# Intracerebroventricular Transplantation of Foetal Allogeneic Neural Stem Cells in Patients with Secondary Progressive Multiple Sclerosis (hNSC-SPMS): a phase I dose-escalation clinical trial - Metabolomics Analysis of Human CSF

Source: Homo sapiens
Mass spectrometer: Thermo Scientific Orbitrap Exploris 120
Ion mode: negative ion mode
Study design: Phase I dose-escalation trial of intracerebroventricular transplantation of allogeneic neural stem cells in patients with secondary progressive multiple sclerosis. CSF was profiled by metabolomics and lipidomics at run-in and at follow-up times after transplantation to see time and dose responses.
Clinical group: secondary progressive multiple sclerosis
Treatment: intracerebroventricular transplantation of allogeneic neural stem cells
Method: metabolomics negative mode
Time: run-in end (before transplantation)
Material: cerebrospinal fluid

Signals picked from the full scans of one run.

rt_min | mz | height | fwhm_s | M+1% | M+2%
2.41 | 269.212 | 2.1e5 | 2 | - | -
2.41 | 232.925 | 2.7e5 | 2 | - | -
2.42 | 539.093 | 9.1e5 | 1 | - | -
2.42 | 581.104 | 8.9e5 | 1 | 50 | -
2.42 | 437.025 | 7.4e5 | 1 | - | -
2.42 | 495.049 | 5.5e5 | 1 | - | -
2.42 | 92.022 | 4.9e5 | 2 | - | -
2.42 | 305.964 | 4.1e5 | 2 | - | -
2.42 | 531.046 | 3.4e5 | 2 | - | -
2.42 | 662.056 | 3.4e5 | 1 | - | -
2.42 | 466.089 | 2.4e5 | 2 | - | -
2.42 | 653.086 | 2.1e5 | 1 | - | -
2.42 | 136.863 | 4.9e5 | 3 | - | -
2.42 | 387.061 | 3.5e5 | 1 | - | -
2.42 | 655.159 | 1.1e5 | 2 | - | -
2.43 | 205.160 | 8.5e5 | 1 | - | -
2.43 | 750.163 | 6.7e5 | 3 | 48 | -
2.43 | 505.052 | 5.9e5 | 2 | 31 | -
2.43 | 226.025 | 3.1e5 | 4 | - | -
2.44 | 744.195 | 1.1e6 | 3 | 65 | -
2.44 | 250.145 | 1.1e6 | 1 | - | -
2.44 | 317.072 | 8.6e5 | 3 | - | -
2.44 | 74.991 | 7.5e5 | 3 | - | -
2.44 | 242.056 | 6.8e5 | 4 | - | -
2.44 | 734.174 | 4.4e5 | 3 | - | -
2.44 | 93.001 | 4.2e5 | 3 | - | -
2.44 | 533.352 | 3.7e5 | 3 | 36 | -
2.44 | 611.384 | 3.2e5 | 3 | - | -
2.44 | 655.068 | 2.5e5 | 3 | - | -
2.44 | 359.084 | 2.5e5 | 3 | - | -
2.44 | 275.054 | 2.2e5 | 5 | - | -
2.44 | 167.047 | 1.9e5 | 4 | - | -
2.44 | 727.142 | 1.6e5 | 2 | - | -
2.44 | 787.051 | 1.5e5 | 1 | - | -
2.44 | 611.329 | 1.2e5 | 4 | - | -
2.44 | 599.115 | 1.0e6 | 1 | - | -
2.44 | 92.022 | 8.1e5 | 2 | - | -
2.44 | 378.003 | 7.0e5 | 1 | - | -
2.44 | 300.026 | 6.0e5 | 1 | - | -
2.44 | 241.039 | 5.5e5 | 3 | - | -
2.44 | 726.179 | 5.0e5 | 3 | 41 | 35
2.44 | 99.926 | 4.5e5 | 14 | - | -
2.44 | 727.108 | 1.8e5 | 2 | - | -
2.44 | 159.943 | 1.8e5 | 4 | - | -
2.44 | 321.063 | 1.8e5 | 2 | - | -
2.45 | 579.063 | 8.2e5 | 1 | - | -
2.45 | 745.118 | 8.0e5 | 2 | 76 | 44
2.45 | 304.964 | 7.2e5 | 1 | - | -
2.45 | 226.062 | 5.9e5 | 3 | - | -
2.45 | 379.001 | 5.6e5 | 1 | - | -
2.45 | 510.064 | 5.4e5 | 1 | - | -
2.45 | 581.104 | 4.8e5 | 1 | - | -
2.45 | 423.306 | 2.8e5 | 2 | - | -
2.45 | 160.937 | 2.7e5 | 6 | - | -
2.45 | 773.204 | 2.6e5 | 4 | - | -
2.45 | 617.483 | 1.9e5 | 2 | - | -
2.45 | 167.020 | 1.3e5 | 5 | - | -
2.45 | 573.091 | 1.2e6 | 2 | 43 | 69
2.45 | 421.309 | 7.5e5 | 2 | - | -
2.45 | 732.067 | 7.2e5 | 3 | - | -
2.45 | 167.040 | 7.0e5 | 3 | - | -
2.45 | 316.080 | 6.0e5 | 4 | - | -
2.45 | 242.060 | 5.1e5 | 2 | - | -
2.45 | 433.012 | 4.1e5 | 2 | - | -
2.45 | 465.307 | 3.8e5 | 3 | - | -
2.45 | 227.059 | 3.7e5 | 4 | - | -
2.45 | 243.053 | 3.6e5 | 3 | - | -
2.45 | 509.261 | 2.3e5 | 4 | - | -
2.45 | 748.118 | 2.0e5 | 2 | - | -
2.45 | 943.185 | 1.3e5 | 2 | - | -
2.46 | 433.066 | 1.2e6 | 1 | - | -
2.46 | 523.062 | 1.1e6 | 1 | 38 | -
2.46 | 241.063 | 8.8e5 | 3 | - | -
2.46 | 523.117 | 7.4e5 | 1 | - | -
2.46 | 503.066 | 6.5e5 | 1 | - | -
2.46 | 733.065 | 6.5e5 | 3 | 40 | 21
2.46 | 445.085 | 6.4e5 | 1 | - | -
2.46 | 559.039 | 5.6e5 | 2 | - | -
2.46 | 302.005 | 5.2e5 | 1 | - | -
2.46 | 781.095 | 5.0e5 | 2 | 70 | 95
2.46 | 409.254 | 4.9e5 | 3 | - | -
2.46 | 857.093 | 4.4e5 | 3 | 84 | 96
2.46 | 819.137 | 3.0e5 | 1 | - | -
2.46 | 955.121 | 2.5e5 | 2 | - | -
2.46 | 822.116 | 2.2e5 | 2 | 66 | -
2.46 | 411.170 | 2.0e5 | 7 | - | -
2.46 | 954.122 | 1.9e5 | 2 | - | -
2.46 | 168.045 | 1.9e5 | 3 | - | -
2.46 | 586.058 | 1.8e5 | 3 | - | -
2.46 | 408.269 | 1.7e5 | 4 | - | -
2.46 | 295.228 | 1.4e5 | 2 | - | -
2.46 | 817.158 | 1.4e5 | 4 | - | -
2.46 | 417.286 | 4.2e5 | 2 | - | -
2.46 | 883.351 | 3.9e5 | 1 | - | -
2.46 | 673.563 | 3.7e5 | 1 | - | -
2.46 | 431.338 | 3.0e5 | 2 | - | -
2.46 | 135.895 | 2.0e5 | 6 | - | -
2.46 | 217.854 | 1.7e5 | 10 | - | -
2.46 | 467.232 | 1.5e5 | 5 | - | -
2.46 | 529.466 | 1.1e6 | 1 | 35 | -
2.46 | 299.259 | 8.0e5 | 2 | 19 | -
2.46 | 65.015 | 4.7e5 | 6 | - | -
2.46 | 884.350 | 3.8e5 | 1 | - | -
2.46 | 607.443 | 3.3e5 | 1 | - | -
2.46 | 598.081 | 1.4e5 | 4 | - | -
2.47 | 138.860 | 8.2e4 | 4 | - | -
2.47 | 71.014 | 6.5e4 | 5 | - | -
2.47 | 821.116 | 2.4e5 | 5 | - | -
2.47 | 944.185 | 1.2e5 | 2 | - | -
2.47 | 430.103 | 8.9e4 | 2 | - | -
2.48 | 523.117 | 2.8e5 | 1 | - | -
2.48 | 441.263 | 2.4e5 | 6 | - | -
2.48 | 888.623 | 1.5e5 | 1 | - | -
2.48 | 168.989 | 1.2e5 | 2 | - | -
2.48 | 351.203 | 7.9e5 | 6 | 18 | -
2.48 | 316.057 | 4.2e5 | 2 | - | -
2.48 | 561.036 | 3.4e5 | 3 | 36 | -
2.48 | 560.039 | 2.7e5 | 1 | - | -
2.48 | 317.055 | 2.2e5 | 4 | - | -
2.48 | 786.053 | 2.0e5 | 1 | - | -
2.48 | 284.268 | 1.0e5 | 3 | - | -
2.48 | 817.579 | 6.9e4 | 2 | - | -
2.49 | 427.067 | 6.5e5 | 2 | 21 | -
2.49 | 450.093 | 5.2e5 | 2 | - | -
2.49 | 375.024 | 3.1e5 | 2 | 29 | -
2.49 | 583.084 | 2.0e5 | 1 | - | -
2.49 | 357.068 | 1.9e5 | 1 | - | -
2.49 | 301.041 | 1.8e5 | 1 | - | -
2.49 | 377.299 | 1.8e5 | 5 | - | -
2.49 | 454.274 | 1.8e5 | 6 | - | -
2.49 | 275.036 | 1.4e5 | 6 | - | -
2.49 | 477.129 | 1.3e5 | 2 | - | -
2.49 | 693.302 | 1.0e5 | 1 | - | -
2.49 | 451.292 | 9.3e4 | 5 | - | -
2.49 | 159.066 | 7.4e4 | 5 | - | -
2.49 | 80.002 | 6.3e4 | 4 | - | -
2.49 | 391.315 | 1.1e6 | 6 | - | -
2.49 | 371.066 | 4.4e5 | 3 | 24 | -
2.49 | 271.228 | 3.6e5 | 2 | - | -
2.49 | 463.113 | 3.0e5 | 1 | - | -
2.49 | 226.007 | 2.4e5 | 3 | - | -
2.49 | 307.194 | 2.3e5 | 5 | - | -
2.49 | 775.202 | 1.9e5 | 1 | 69 | -
2.49 | 930.133 | 1.9e5 | 5 | 94 | 68
2.49 | 349.055 | 1.8e5 | 6 | - | -
2.49 | 418.344 | 1.7e5 | 4 | - | -
2.49 | 902.522 | 1.1e5 | 5 | - | -
2.49 | 956.151 | 1.0e5 | 3 | - | -
2.49 | 805.579 | 9.7e4 | 2 | - | -
2.49 | 224.803 | 9.2e4 | 4 | - | -
2.49 | 277.033 | 8.1e4 | 4 | - | -
2.50 | 126.905 | 6.4e5 | 16 | - | -
2.50 | 417.322 | 2.5e5 | 6 | - | -
2.50 | 470.261 | 2.2e5 | 6 | - | -
2.50 | 306.197 | 2.0e5 | 4 | - | -
2.50 | 845.610 | 1.8e5 | 6 | - | -
2.50 | 269.212 | 1.7e5 | 2 | - | -
2.50 | 241.072 | 1.0e5 | 3 | - | -
2.50 | 223.082 | 8.6e4 | 2 | - | -
2.50 | 450.297 | 7.3e4 | 4 | - | -
2.50 | 167.038 | 1.0e6 | 1 | - | -
2.50 | 289.166 | 1.9e5 | 1 | - | -
2.50 | 93.021 | 1.2e5 | 4 | - | -
2.50 | 248.582 | 1.1e5 | 5 | - | -
2.50 | 171.103 | 1.0e5 | 5 | - | -
2.50 | 121.030 | 9.5e4 | 4 | - | -
2.50 | 405.304 | 8.3e4 | 5 | - | -
2.50 | 818.158 | 7.8e4 | 3 | - | -
2.50 | 361.278 | 6.9e4 | 2 | - | -
2.50 | 493.070 | 1.2e6 | 1 | 33 | 21
2.50 | 510.060 | 4.4e5 | 2 | - | -
2.50 | 487.034 | 3.4e5 | 2 | - | -
2.50 | 451.058 | 2.1e5 | 2 | - | -
2.50 | 293.179 | 1.6e5 | 5 | - | -
2.50 | 876.506 | 1.4e5 | 5 | - | -
2.50 | 535.403 | 1.3e5 | 2 | - | -
2.50 | 474.388 | 1.2e5 | 5 | - | -
2.50 | 372.294 | 1.2e5 | 5 | - | -
2.50 | 794.547 | 1.0e5 | 5 | - | -
2.50 | 443.259 | 9.7e4 | 5 | - | -
2.50 | 673.150 | 9.5e4 | 2 | - | -
2.50 | 820.599 | 8.1e4 | 2 | - | -
2.50 | 455.268 | 6.5e4 | 1 | - | -
2.51 | 357.014 | 8.3e5 | 2 | 19 | 19
2.51 | 343.171 | 4.9e5 | 6 | - | -
2.51 | 445.085 | 3.7e5 | 4 | 28 | -
2.51 | 579.125 | 2.7e5 | 2 | 52 | -
2.51 | 929.133 | 2.2e5 | 5 | - | -
2.51 | 277.130 | 2.0e5 | 1 | - | -
2.51 | 723.109 | 1.6e5 | 2 | 49 | 91
2.51 | 565.109 | 1.2e5 | 2 | - | -
2.51 | 946.182 | 1.1e5 | 4 | - | -
2.51 | 613.076 | 9.4e4 | 1 | - | -
2.51 | 128.933 | 8.5e4 | 4 | - | -
2.51 | 677.549 | 8.3e4 | 4 | - | -
2.51 | 277.051 | 7.9e4 | 5 | - | -
2.51 | 846.619 | 7.4e4 | 3 | - | -
2.51 | 957.152 | 7.4e4 | 3 | - | -
2.51 | 612.386 | 6.2e4 | 4 | - | -
2.51 | 156.912 | 6.2e4 | 2 | - | -
